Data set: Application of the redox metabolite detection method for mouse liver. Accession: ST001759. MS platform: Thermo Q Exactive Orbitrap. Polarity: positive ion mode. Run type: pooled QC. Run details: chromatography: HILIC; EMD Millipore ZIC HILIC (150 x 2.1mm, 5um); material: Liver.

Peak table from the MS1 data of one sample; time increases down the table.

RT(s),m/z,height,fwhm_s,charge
635,321.952,3.1e4,9,-
635,185.092,3.0e4,18,-
635,570.457,2.9e4,31,-
635,401.918,2.6e4,9,-
635,758.567,2.6e4,9,-
635,252.159,2.5e4,11,-
635,251.047,2.4e4,9,-
635,400.254,2.4e4,9,-
635,166.086,2.3e4,9,-
635,240.142,2.3e4,11,-
635,180.159,2.3e4,11,-
638,402.160,1.1e5,18,-
638,263.123,9.9e4,13,-
638,145.050,7.8e4,18,-
638,278.063,5.7e4,22,-
638,430.861,5.7e4,13,-
638,335.135,5.2e4,20,-
638,260.053,4.7e4,18,-
638,275.934,4.3e4,20,-
638,600.519,3.8e4,37,-
638,176.962,3.6e4,26,-
638,488.300,3.5e4,24,-
638,294.227,3.5e4,66,-
638,446.020,3.0e4,11,-
638,214.180,2.5e4,22,-
638,143.107,2.4e4,55,-
638,395.893,2.3e4,13,-
640,262.907,1.9e5,20,-
640,305.001,1.7e5,20,-
640,109.028,1.5e5,15,-
640,218.984,1.1e5,68,-
640,380.858,1.0e5,15,-
640,402.977,7.3e4,20,-
640,373.911,6.3e4,15,-
640,452.843,6.1e4,13,-
640,424.959,6.0e4,15,-
640,207.005,5.7e4,15,-
640,316.961,5.2e4,20,-
640,414.884,5.0e4,15,-
640,298.992,4.9e4,22,-
640,332.884,3.3e4,9,-
640,474.825,2.9e4,11,-
640,124.938,2.8e4,13,-
640,240.925,2.8e4,11,-
640,358.980,2.8e4,11,-
640,431.384,2.7e4,15,-
640,278.880,2.6e4,9,-
640,460.269,2.4e4,18,-
642,306.094,1.2e5,18,-
642,357.055,1.0e5,13,-
642,300.891,6.4e4,22,-
642,263.052,4.8e4,11,-
642,494.938,4.6e4,13,-
642,382.865,4.3e4,18,-
642,297.916,4.2e4,20,-
642,177.958,4.1e4,20,-
642,357.934,3.9e4,13,-
642,379.916,3.2e4,18,-
642,151.112,3.0e4,53,-
642,139.075,2.7e4,55,-
642,155.118,2.6e4,11,-
642,157.134,2.5e4,31,-
642,760.581,2.4e4,11,-
642,185.117,2.3e4,11,-
644,631.149,1.3e5,15,1
644,653.131,5.3e4,11,-
644,300.983,4.1e4,15,-
644,394.352,3.2e4,24,-
644,153.091,3.2e4,35,-
644,139.112,3.1e4,18,-
644,179.064,2.8e4,59,-
644,178.123,2.4e4,18,-
646,276.155,1.2e5,15,-
646,245.056,4.1e4,13,-
646,220.182,3.2e4,44,-
648,261.037,2.3e5,18,-
648,290.134,1.2e5,13,-
648,139.018,1.2e5,18,-
648,432.988,7.0e4,13,-
648,372.951,6.8e4,24,-
648,203.007,6.5e4,26,-
648,225.016,5.8e4,22,-
648,454.970,4.5e4,9,-
648,325.113,3.8e4,22,-
648,291.047,3.5e4,13,-
648,241.154,3.5e4,55,-
648,442.930,3.4e4,9,-
648,611.183,3.2e4,44,-
651,233.149,2.3e5,11,-
651,284.197,1.4e5,91,1
651,140.995,1.4e5,13,-
651,522.203,1.4e5,24,-
651,336.105,1.3e5,13,-
651,572.488,1.3e5,123,1
651,335.011,1.1e5,15,-
651,255.026,7.9e4,13,-
651,290.063,7.2e4,13,-
651,274.975,5.7e4,26,-
651,409.183,4.5e4,151,-
651,664.462,4.5e4,105,-
651,144.102,4.5e4,18,-
651,191.010,4.3e4,13,-
651,162.113,4.3e4,11,-
651,322.295,3.8e4,81,-
651,573.059,3.7e4,9,-
651,391.007,3.5e4,11,-
651,240.142,3.3e4,9,-
651,524.948,2.9e4,9,-
651,472.339,2.9e4,11,-
651,154.086,2.9e4,15,-
651,621.439,2.8e4,11,-
651,252.123,2.7e4,26,-
651,117.102,2.5e4,9,-
653,181.008,1.8e5,31,-
653,527.158,1.5e5,24,1
653,214.047,1.1e5,13,-
653,139.039,7.7e4,15,-
653,231.011,6.0e4,18,-
653,469.050,5.0e4,13,-
653,205.082,4.8e4,15,-
653,97.028,4.2e4,15,-
653,236.029,4.2e4,9,-
653,268.967,3.5e4,18,-
653,190.050,3.3e4,109,-
653,343.040,3.2e4,13,-
653,357.283,3.1e4,33,-
653,216.018,3.1e4,18,-
653,162.998,2.8e4,18,-
655,389.132,1.7e5,15,-
655,482.997,4.5e4,15,-
655,285.121,4.0e4,20,-
655,255.101,3.6e4,13,-
655,226.159,3.4e4,55,-
655,150.027,3.2e4,24,-
655,627.948,2.8e4,15,-
657,303.047,8.1e4,18,-
657,291.155,5.8e4,18,-
657,174.992,3.7e4,42,-
657,178.152,3.1e4,68,-
657,287.221,2.5e4,18,-
657,125.096,2.5e4,13,-
659,611.026,2.3e5,18,1
659,426.991,1.5e5,18,-
659,654.061,1.3e5,15,1
659,529.970,1.2e5,20,1
659,567.062,7.5e4,13,-
659,570.999,6.8e4,18,-
659,97.029,5.2e4,15,-
659,612.118,3.7e4,9,-
659,340.267,3.5e4,15,-
659,312.167,3.1e4,20,-
659,730.984,2.7e4,9,-
662,253.118,1.2e5,13,-
662,191.066,7.6e4,15,-
662,334.124,4.2e4,11,-
662,809.009,4.1e4,9,-
662,304.161,4.1e4,18,-
662,633.007,3.1e4,9,-
662,676.041,3.0e4,9,-
662,332.999,2.8e4,11,-
662,260.011,2.3e4,18,-
664,276.119,8.6e4,15,-
664,580.322,4.3e4,46,-
664,101.060,3.2e4,13,-
664,206.067,3.1e4,44,-
664,188.129,3.1e4,20,-
664,177.091,3.0e4,70,-
664,185.092,2.9e4,11,-
664,244.191,2.5e4,11,-
664,127.075,2.4e4,28,-
666,506.007,6.5e4,15,-
666,319.113,4.1e4,15,-
666,141.091,3.8e4,96,-
668,408.029,1.4e5,15,-
668,727.122,1.4e5,11,-
668,443.038,5.2e4,11,-
668,464.024,3.7e4,13,-
668,305.145,3.7e4,18,-
668,499.989,3.5e4,9,-
668,684.201,2.9e4,33,-
668,305.268,2.5e4,9,-
668,169.122,2.5e4,22,-
670,402.021,6.1e4,13,-
670,749.103,5.8e4,11,-
670,90.091,5.2e4,46,-
670,347.167,3.8e4,9,-
670,233.174,3.3e4,122,-
670,139.112,3.1e4,74,-
670,149.060,3.1e4,66,-
670,444.331,2.4e4,18,-
673,372.544,2.2e5,13,-
673,646.077,1.4e5,11,-
673,442.042,6.5e4,11,-
673,350.326,3.7e4,35,-
673,107.070,3.6e4,46,-
673,668.059,3.5e4,11,-
673,104.135,3.3e4,11,-
673,101.096,3.3e4,90,-
673,82.675,3.2e4,9,-
673,125.096,2.9e4,31,-
673,535.265,2.9e4,11,-
673,424.363,2.9e4,55,-
673,82.674,2.4e4,9,-
675,766.064,1.1e5,15,-
675,333.058,1.1e5,15,-
675,306.094,9.9e4,15,-
675,104.110,9.3e4,20,-
675,624.094,9.1e4,11,-
675,375.114,4.7e4,13,-
675,339.058,4.5e4,11,-
675,140.995,4.1e4,13,-
675,227.115,3.8e4,18,-
675,229.235,3.4e4,74,-
675,123.117,3.0e4,31,-
675,166.086,2.7e4,9,-
675,124.041,2.7e4,9,-
675,155.118,2.7e4,42,-
675,186.185,2.6e4,18,-
675,145.050,2.6e4,15,-
677,543.049,1.5e5,13,-
677,521.067,1.3e5,11,-
677,139.018,1.3e5,22,-
677,565.031,9.7e4,11,-
677,402.977,9.0e4,15,-
677,360.996,7.7e4,15,-
677,298.992,7.6e4,15,-
677,373.050,7.6e4,20,-
677,109.028,3.9e4,13,-
677,326.982,3.9e4,13,-
677,128.071,3.9e4,142,-
677,513.023,3.8e4,15,-
677,271.105,3.6e4,13,-
677,320.975,3.2e4,11,-
677,208.191,3.1e4,70,-
677,183.102,2.6e4,11,-
677,96.044,2.6e4,13,-
677,122.060,2.5e4,15,-
677,587.011,2.3e4,9,-
677,217.107,2.3e4,9,-
679,449.077,1.5e5,13,-
679,746.095,1.0e5,21,1
679,205.118,8.9e4,13,-
679,340.010,7.0e4,13,-
679,105.104,6.8e4,24,-
679,205.155,5.8e4,18,-
679,277.103,5.4e4,11,-
679,187.000,4.6e4,18,-
679,424.960,4.6e4,20,-
679,319.161,4.5e4,11,-
679,409.138,3.8e4,11,-
679,208.982,3.8e4,18,-
679,431.102,3.5e4,13,-
679,351.068,3.5e4,11,-
679,287.222,3.5e4,13,-
679,182.084,3.5e4,33,-
679,220.182,3.3e4,33,-
679,232.169,2.9e4,26,-
679,214.180,2.9e4,37,-
679,186.149,2.9e4,44,-
679,148.025,2.9e4,59,-
679,573.491,2.6e4,18,-
679,180.045,2.4e4,9,-
679,138.091,2.4e4,11,-
679,117.102,2.3e4,15,-
679,252.159,2.3e4,22,-
681,313.064,4.4e4,11,-
681,201.087,2.5e4,15,-
681,260.011,2.5e4,13,-
681,244.191,2.3e4,9,-
684,655.169,1.9e5,15,1
684,104.111,7.7e4,18,-
684,380.241,4.2e4,206,-
684,604.043,4.0e4,13,-
684,677.151,3.5e4,15,-
684,263.087,3.2e4,11,-
684,291.082,3.0e4,11,-
684,198.906,2.4e4,13,-
686,582.061,8.5e4,31,-
686,537.099,7.0e4,15,-
686,270.064,5.2e4,13,-
686,233.124,4.7e4,15,-
686,167.107,3.7e4,107,-
686,72.081,2.6e4,15,-
688,192.050,9.8e4,15,-
688,217.950,6.7e4,31,-
688,239.932,4.1e4,26,-
688,243.074,3.6e4,24,-
688,186.912,3.3e4,15,-
688,137.984,2.8e4,20,-
688,185.092,2.8e4,31,-
688,198.001,2.5e4,13,-
688,135.080,2.4e4,26,-
688,146.081,2.3e4,20,-
690,311.102,1.1e5,13,-
690,689.210,9.2e4,26,-
690,220.925,7.0e4,28,-
690,684.254,6.1e4,24,-
690,262.907,6.0e4,22,-
690,202.922,5.6e4,20,-
690,144.927,5.3e4,24,-
690,136.950,5.0e4,22,-
690,667.083,4.6e4,13,-
690,200.165,3.5e4,50,-
690,249.071,3.0e4,9,-
690,122.006,2.6e4,20,-
690,198.113,2.4e4,9,-
690,570.457,2.4e4,11,-
692,164.930,1.5e5,26,-
692,645.130,6.1e4,15,-
692,162.929,4.3e4,22,-
692,121.040,3.8e4,15,-
692,96.957,3.7e4,26,-
692,357.283,3.1e4,26,-
692,421.321,3.0e4,18,-
692,380.337,3.0e4,15,-
692,394.352,2.9e4,11,-
692,758.220,2.8e4,28,-
692,468.389,2.5e4,13,-
694,129.139,4.0e4,28,-
694,302.989,3.8e4,24,-
694,157.122,2.7e4,11,-
694,174.992,2.6e4,15,-
694,280.105,2.6e4,15,-
694,253.179,2.5e4,13,-
694,138.091,2.3e4,24,-
697,363.923,5.1e4,20,-
697,173.154,3.1e4,18,-
699,342.139,1.1e5,18,-
699,156.948,5.4e4,11,-
699,266.115,5.1e4,37,-
699,162.112,3.3e4,18,-
699,137.046,3.2e4,15,-
699,158.118,2.3e4,13,-
701,290.145,6.4e4,15,-
701,262.139,5.3e4,20,-
701,82.014,4.0e4,59,-
701,590.089,3.5e4,11,-
701,157.080,3.3e4,26,-
701,179.064,3.1e4,22,-
701,111.092,2.9e4,39,-
701,208.191,2.7e4,11,-
701,236.113,2.6e4,9,-
703,353.120,6.8e4,195,-
703,673.089,6.7e4,22,1
703,221.149,6.2e4,15,-
703,258.110,4.2e4,20,-
703,177.055,4.0e4,101,-
703,695.071,3.9e4,11,-
703,240.142,3.6e4,52,-
703,304.161,3.2e4,11,-
703,570.456,3.2e4,11,-
703,173.165,3.0e4,48,-
703,580.322,2.7e4,20,-
703,317.149,2.7e4,15,-
703,332.005,2.6e4,9,-
703,211.169,2.5e4,15,-
705,242.642,2.1e5,18,2
705,175.144,1.8e5,15,-
705,139.018,1.5e5,55,-
705,375.053,1.5e5,13,-
705,679.104,1.0e5,20,-
705,122.071,8.9e4,37,-
705,370.097,6.9e4,18,-
705,277.103,4.6e4,9,-
705,482.405,4.6e4,175,-
705,323.144,4.1e4,13,-
705,654.112,3.6e4,11,-
705,138.055,3.4e4,81,-
705,304.299,3.3e4,11,-
705,144.048,3.3e4,37,-
705,121.040,3.1e4,20,-
705,350.326,3.1e4,39,-
705,488.300,3.0e4,13,-
705,408.272,2.8e4,20,-
705,188.129,2.6e4,18,-
705,230.140,2.6e4,9,-
705,353.071,2.4e4,11,-
705,332.999,2.4e4,31,-
705,340.268,2.4e4,44,-
708,308.081,1.5e5,13,2
708,613.210,1.1e5,13,-
708,613.199,9.4e4,11,-
708,70.571,8.5e4,15,-
708,326.056,8.4e4,18,-
708,214.091,7.6e4,22,-
708,484.277,6.9e4,15,-
708,70.569,6.0e4,15,-
708,771.059,4.8e4,13,-
708,777.072,4.1e4,13,-
708,262.050,3.8e4,13,-
708,144.138,3.5e4,33,-
708,250.188,3.5e4,83,-
708,444.332,3.5e4,37,-
708,90.055,3.4e4,48,-
708,178.036,3.2e4,177,-
708,172.097,3.0e4,35,-
708,245.077,2.7e4,11,-
708,123.080,2.6e4,26,-
708,109.101,2.3e4,13,-
710,711.126,2.5e5,13,1
